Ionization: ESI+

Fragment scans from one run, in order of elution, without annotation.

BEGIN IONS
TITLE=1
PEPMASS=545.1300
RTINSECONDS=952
545.372 1
545.133 63
544.134 100
END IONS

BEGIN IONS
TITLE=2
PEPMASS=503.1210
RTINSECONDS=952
327.977 15
326.975 46
283.059 12
282.061 22
281.058 100
266.028 14
265.028 48
248.995 16
149.050 36
147.071 70
END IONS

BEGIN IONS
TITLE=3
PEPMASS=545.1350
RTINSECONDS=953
545.133 62
544.134 100
END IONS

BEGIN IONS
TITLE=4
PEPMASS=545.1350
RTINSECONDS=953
545.133 100
155.996 1
END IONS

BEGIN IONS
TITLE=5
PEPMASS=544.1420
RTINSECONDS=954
544.134 57
543.195 1
543.134 100
END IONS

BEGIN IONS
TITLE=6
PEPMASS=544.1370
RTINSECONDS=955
544.134 58
543.134 100
END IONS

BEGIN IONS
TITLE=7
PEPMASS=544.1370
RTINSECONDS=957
544.133 58
543.134 100
END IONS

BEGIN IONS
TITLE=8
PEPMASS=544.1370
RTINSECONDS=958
544.134 100
446.490 1
116.063 2
END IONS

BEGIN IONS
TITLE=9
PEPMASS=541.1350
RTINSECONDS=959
541.135 100
268.027 1
END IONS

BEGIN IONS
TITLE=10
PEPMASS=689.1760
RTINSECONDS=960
689.175 100
209.033 1
END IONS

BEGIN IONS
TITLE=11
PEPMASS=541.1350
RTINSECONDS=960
541.134 100
END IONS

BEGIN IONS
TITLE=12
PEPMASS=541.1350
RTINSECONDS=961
541.134 100
200.069 1
END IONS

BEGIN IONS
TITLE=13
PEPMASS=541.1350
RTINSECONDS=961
541.392 1
541.218 1
541.136 100
540.563 1
540.473 1
END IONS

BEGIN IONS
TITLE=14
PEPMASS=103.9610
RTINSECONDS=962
93.062 47
92.054 100
81.076 19
80.054 23
79.060 22
77.038 18
67.055 36
67.045 21
66.050 19
65.044 80
END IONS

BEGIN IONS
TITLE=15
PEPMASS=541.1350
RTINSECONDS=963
541.135 100
458.134 1
349.209 1
283.054 1
250.979 2
237.080 1
202.083 1
198.057 1
151.041 1
142.981 1
END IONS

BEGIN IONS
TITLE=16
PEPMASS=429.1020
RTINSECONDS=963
341.028 12
324.992 16
311.299 11
209.032 11
207.043 28
149.054 42
148.069 13
147.071 100
95.090 12
73.050 56
END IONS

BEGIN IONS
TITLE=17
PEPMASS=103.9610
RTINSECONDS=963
93.064 21
92.055 100
91.061 13
80.053 12
80.046 10
79.057 44
77.044 22
65.042 36
65.018 10
50.927 14
END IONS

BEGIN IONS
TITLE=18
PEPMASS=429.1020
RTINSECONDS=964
341.032 19
326.996 9
325.997 14
324.995 48
207.039 12
191.005 12
149.051 45
148.073 27
147.071 100
73.051 49
END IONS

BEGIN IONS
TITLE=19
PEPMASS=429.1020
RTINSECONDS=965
343.027 7
341.024 22
326.993 13
324.993 31
209.020 7
207.036 19
149.048 29
148.072 10
147.071 100
73.051 79
END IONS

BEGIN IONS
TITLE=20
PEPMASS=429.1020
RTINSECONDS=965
343.034 7
341.025 11
325.996 6
324.997 36
208.040 8
207.039 21
149.050 33
148.075 14
147.072 100
73.051 34
END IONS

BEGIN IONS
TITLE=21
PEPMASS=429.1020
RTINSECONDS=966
341.026 27
326.996 11
326.000 10
324.995 25
207.040 17
150.052 11
149.049 29
148.072 26
147.070 100
73.051 46
END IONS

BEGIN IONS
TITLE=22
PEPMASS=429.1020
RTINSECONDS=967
344.029 8
341.029 30
326.991 11
325.993 11
324.998 52
207.041 15
149.051 52
148.074 19
147.070 100
73.051 57
END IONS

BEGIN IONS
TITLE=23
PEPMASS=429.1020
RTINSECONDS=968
341.028 20
325.995 17
324.995 74
207.043 19
150.050 11
149.051 49
148.071 15
147.071 100
74.052 10
73.051 54
END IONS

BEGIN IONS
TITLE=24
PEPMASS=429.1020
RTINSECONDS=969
341.028 25
325.993 14
324.999 41
208.047 6
207.039 15
150.051 7
149.051 37
148.076 8
147.071 100
73.050 45
END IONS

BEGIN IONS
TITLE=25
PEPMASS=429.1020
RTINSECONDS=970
341.034 20
325.991 11
324.995 43
292.985 9
207.037 23
149.051 37
148.071 25
147.070 100
95.088 9
73.050 75
END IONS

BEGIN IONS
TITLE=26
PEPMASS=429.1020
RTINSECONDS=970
341.032 24
325.995 13
324.994 60
207.041 23
191.005 15
149.054 26
148.073 16
147.071 100
131.037 9
73.050 69
END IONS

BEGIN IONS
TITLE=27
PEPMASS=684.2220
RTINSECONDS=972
342.028 29
341.028 100
324.997 18
281.060 27
267.007 33
221.091 41
207.040 35
149.051 17
147.071 32
73.050 16
END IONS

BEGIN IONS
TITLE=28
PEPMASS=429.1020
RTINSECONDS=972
341.035 31
326.996 19
325.996 21
324.997 68
207.038 35
149.053 63
149.039 14
148.073 25
147.071 100
73.050 54
END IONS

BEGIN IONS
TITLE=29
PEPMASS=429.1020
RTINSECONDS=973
342.026 9
341.030 23
325.014 18
324.996 58
207.039 25
149.071 10
149.050 58
148.070 17
147.072 100
73.050 43
END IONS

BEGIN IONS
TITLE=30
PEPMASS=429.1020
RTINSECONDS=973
341.026 14
326.000 8
324.994 59
207.036 22
150.051 12
149.048 72
148.069 9
147.072 100
131.040 9
73.051 34
END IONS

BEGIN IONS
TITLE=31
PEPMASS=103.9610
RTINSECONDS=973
93.059 58
92.055 100
80.053 30
77.047 96
66.048 29
END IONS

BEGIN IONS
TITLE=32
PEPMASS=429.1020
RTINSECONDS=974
341.026 8
325.997 13
325.000 39
309.047 8
207.040 30
149.052 35
148.072 8
147.071 100
74.052 7
73.052 36
END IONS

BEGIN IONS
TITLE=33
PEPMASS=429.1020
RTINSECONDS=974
342.022 12
341.026 27
326.995 7
324.999 22
207.043 8
191.006 5
149.051 21
147.071 100
93.069 6
73.051 44
END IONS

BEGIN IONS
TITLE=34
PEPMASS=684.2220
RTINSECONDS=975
355.081 15
342.028 28
341.027 100
324.996 16
281.060 25
267.007 28
221.092 41
207.039 30
149.051 16
147.071 33
END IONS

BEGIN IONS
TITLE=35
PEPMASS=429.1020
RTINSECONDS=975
343.020 11
341.025 12
326.990 9
325.994 13
324.992 67
207.040 20
149.049 71
148.072 11
147.072 100
73.050 24
END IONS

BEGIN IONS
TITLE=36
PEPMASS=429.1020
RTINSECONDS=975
341.023 21
327.977 11
326.998 27
325.995 30
325.016 12
324.990 45
207.041 42
149.050 99
147.071 100
73.050 66
END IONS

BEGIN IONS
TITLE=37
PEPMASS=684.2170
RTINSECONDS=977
355.079 15
342.028 23
341.027 100
324.996 13
281.060 26
267.008 25
221.091 36
207.039 27
149.051 13
147.071 29
END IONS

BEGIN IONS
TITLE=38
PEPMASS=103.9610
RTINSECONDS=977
93.063 69
92.054 100
80.051 36
77.042 21
65.043 61
END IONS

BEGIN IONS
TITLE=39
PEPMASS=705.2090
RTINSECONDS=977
705.302 1
705.207 100
END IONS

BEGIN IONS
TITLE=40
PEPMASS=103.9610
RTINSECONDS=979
92.053 83
91.058 29
79.057 40
78.051 28
78.042 28
77.044 100
65.045 28
END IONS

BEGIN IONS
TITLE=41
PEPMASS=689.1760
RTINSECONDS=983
689.253 1
689.175 100
END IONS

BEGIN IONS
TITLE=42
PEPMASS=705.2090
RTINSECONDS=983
705.207 100
503.234 1
END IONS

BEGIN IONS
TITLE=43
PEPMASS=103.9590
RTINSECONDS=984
93.061 64
92.053 68
90.050 14
89.043 100
78.048 13
77.042 59
67.059 12
66.047 43
65.048 15
END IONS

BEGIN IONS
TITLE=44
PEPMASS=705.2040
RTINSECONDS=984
705.207 100
642.095 1
574.513 1
566.684 1
357.171 1
349.360 1
281.069 1
223.081 1
211.105 1
111.046 1
END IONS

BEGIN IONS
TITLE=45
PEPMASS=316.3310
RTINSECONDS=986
316.332 95
304.163 8
298.331 13
238.118 11
106.091 83
102.096 10
88.080 100
85.104 10
71.074 9
70.069 36
END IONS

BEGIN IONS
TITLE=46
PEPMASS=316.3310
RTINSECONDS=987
316.329 46
298.316 21
254.275 5
107.089 7
106.092 67
102.097 18
88.080 100
85.106 4
84.093 4
70.069 41
END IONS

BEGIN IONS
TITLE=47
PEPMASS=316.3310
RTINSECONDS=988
316.330 100
298.319 27
254.290 9
237.130 7
146.083 7
106.091 82
102.094 28
88.079 83
86.061 12
70.070 46
END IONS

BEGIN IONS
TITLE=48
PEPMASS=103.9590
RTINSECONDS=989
93.060 100
92.056 80
78.044 22
77.046 32
69.049 22
67.060 21
65.043 44
END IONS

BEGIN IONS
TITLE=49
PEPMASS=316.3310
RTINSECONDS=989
316.329 100
298.317 23
261.109 5
106.091 60
103.090 11
102.098 11
89.082 10
88.080 95
71.089 7
70.069 37
END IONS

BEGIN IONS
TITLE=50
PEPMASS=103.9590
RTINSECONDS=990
93.071 16
93.057 17
92.052 59
80.055 17
79.063 17
77.043 100
71.044 17
66.049 67
65.042 100
60.007 16
END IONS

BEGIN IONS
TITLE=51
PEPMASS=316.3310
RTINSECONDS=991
316.329 75
299.327 15
298.322 40
255.948 7
106.092 80
102.098 16
88.080 100
71.098 11
71.090 12
70.068 30
END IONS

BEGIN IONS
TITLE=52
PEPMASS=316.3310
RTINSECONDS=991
316.328 100
299.319 15
298.330 15
298.315 8
272.309 8
106.090 67
102.094 13
88.080 71
85.107 9
70.070 20
END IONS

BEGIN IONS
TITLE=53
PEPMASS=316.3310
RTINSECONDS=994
316.330 100
299.317 8
298.319 38
272.298 8
237.121 8
106.091 65
102.095 36
88.081 86
85.106 9
70.070 30
END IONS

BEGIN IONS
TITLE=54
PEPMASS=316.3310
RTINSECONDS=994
316.330 100
299.326 6
298.323 17
297.303 3
272.298 7
106.089 62
102.095 7
88.081 58
85.102 5
70.069 22
END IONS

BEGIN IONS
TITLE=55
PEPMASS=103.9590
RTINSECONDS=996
93.062 60
92.054 84
80.056 44
79.058 24
78.037 57
77.045 19
67.058 11
65.043 100
END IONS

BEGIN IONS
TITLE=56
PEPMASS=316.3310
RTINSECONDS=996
316.330 88
298.320 22
273.314 6
272.300 4
179.164 6
106.090 71
102.097 10
88.079 100
85.106 8
70.070 24
END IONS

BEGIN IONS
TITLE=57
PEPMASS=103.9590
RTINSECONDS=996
93.064 30
92.054 100
90.038 20
80.050 11
79.055 11
78.036 14
68.052 11
67.056 37
65.043 75
63.023 13
END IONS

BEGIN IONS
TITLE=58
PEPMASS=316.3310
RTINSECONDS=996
316.329 100
299.319 10
298.317 19
236.113 7
106.091 81
102.098 10
89.084 5
88.081 88
85.102 8
70.069 31
END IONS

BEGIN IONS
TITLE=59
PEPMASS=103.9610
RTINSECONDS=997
93.063 63
92.054 100
91.063 6
91.044 32
80.049 6
79.057 19
77.040 6
67.056 6
66.038 7
65.044 52
END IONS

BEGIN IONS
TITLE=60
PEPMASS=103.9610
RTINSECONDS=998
93.061 32
92.054 100
79.057 7
78.043 11
77.043 17
67.059 29
66.051 9
65.046 42
65.038 14
62.959 6
END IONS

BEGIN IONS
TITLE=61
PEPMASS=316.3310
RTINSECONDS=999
316.329 100
299.330 6
298.318 29
236.112 8
119.083 11
106.091 93
102.096 23
89.084 8
88.079 85
70.070 39
END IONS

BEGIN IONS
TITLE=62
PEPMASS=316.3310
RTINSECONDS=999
316.331 100
299.324 22
298.315 27
236.116 7
107.093 8
106.091 97
102.095 48
88.080 100
71.089 10
70.069 42
END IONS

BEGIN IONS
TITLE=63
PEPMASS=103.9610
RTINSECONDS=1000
93.061 43
92.054 100
80.055 57
79.056 15
77.045 51
67.058 14
67.038 22
65.048 9
65.045 20
65.039 34
END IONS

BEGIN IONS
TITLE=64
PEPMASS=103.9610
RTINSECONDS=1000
93.063 89
92.052 100
91.062 14
89.043 17
80.053 84
78.038 24
77.046 19
67.059 25
66.052 37
65.042 26
END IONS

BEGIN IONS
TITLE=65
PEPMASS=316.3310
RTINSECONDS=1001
316.333 75
298.316 17
237.117 6
143.089 8
106.090 100
102.098 19
89.083 9
88.080 84
71.089 9
70.069 33
END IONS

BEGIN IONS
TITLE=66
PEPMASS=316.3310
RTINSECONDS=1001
316.330 77
299.329 6
298.322 16
204.100 6
168.155 5
106.091 66
102.096 11
88.080 100
71.090 9
70.069 23
END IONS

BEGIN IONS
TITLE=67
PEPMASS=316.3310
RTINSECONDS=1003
316.331 95
299.328 10
298.318 27
254.291 9
213.130 7
106.090 79
102.094 20
88.080 100
71.090 8
70.069 38
END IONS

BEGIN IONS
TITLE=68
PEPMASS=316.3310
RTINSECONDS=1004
316.330 100
299.332 4
298.320 23
272.305 4
106.090 37
102.096 17
89.082 8
88.080 85
71.089 9
70.068 19
END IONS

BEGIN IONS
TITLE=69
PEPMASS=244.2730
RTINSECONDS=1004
148.092 12
125.093 4
124.092 100
107.065 10
83.063 8
END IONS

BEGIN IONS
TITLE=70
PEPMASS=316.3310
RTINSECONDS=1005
316.331 94
298.317 30
278.143 5
213.121 9
165.823 4
106.091 71
102.096 20
88.081 100
70.068 31
END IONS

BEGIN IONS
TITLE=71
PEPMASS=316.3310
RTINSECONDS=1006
316.329 82
298.322 24
254.291 5
106.092 32
102.094 12
88.080 100
85.104 12
71.088 10
70.075 6
70.068 32
END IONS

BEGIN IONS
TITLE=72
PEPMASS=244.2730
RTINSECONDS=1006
148.093 12
124.092 100
107.064 11
83.065 5
END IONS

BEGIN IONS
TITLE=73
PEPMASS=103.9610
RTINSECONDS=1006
93.060 62
92.105 12
92.054 97
91.059 10
79.061 18
77.039 23
66.049 43
66.035 33
65.042 100
60.086 14
END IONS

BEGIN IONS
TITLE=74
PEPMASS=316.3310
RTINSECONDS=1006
316.332 100
299.319 9
298.321 16
213.116 21
106.090 52
102.095 16
88.079 75
86.062 7
81.073 8
70.069 28
END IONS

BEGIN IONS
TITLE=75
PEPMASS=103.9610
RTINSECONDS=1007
93.062 79
92.052 100
79.056 42
79.044 11
77.043 24
68.053 23
67.058 42
65.042 26
59.054 21
END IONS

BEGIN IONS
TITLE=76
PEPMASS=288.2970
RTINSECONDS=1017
288.296 27
270.293 8
250.979 8
205.094 13
148.099 10
124.096 9
106.091 57
102.099 10
88.080 100
70.071 24
END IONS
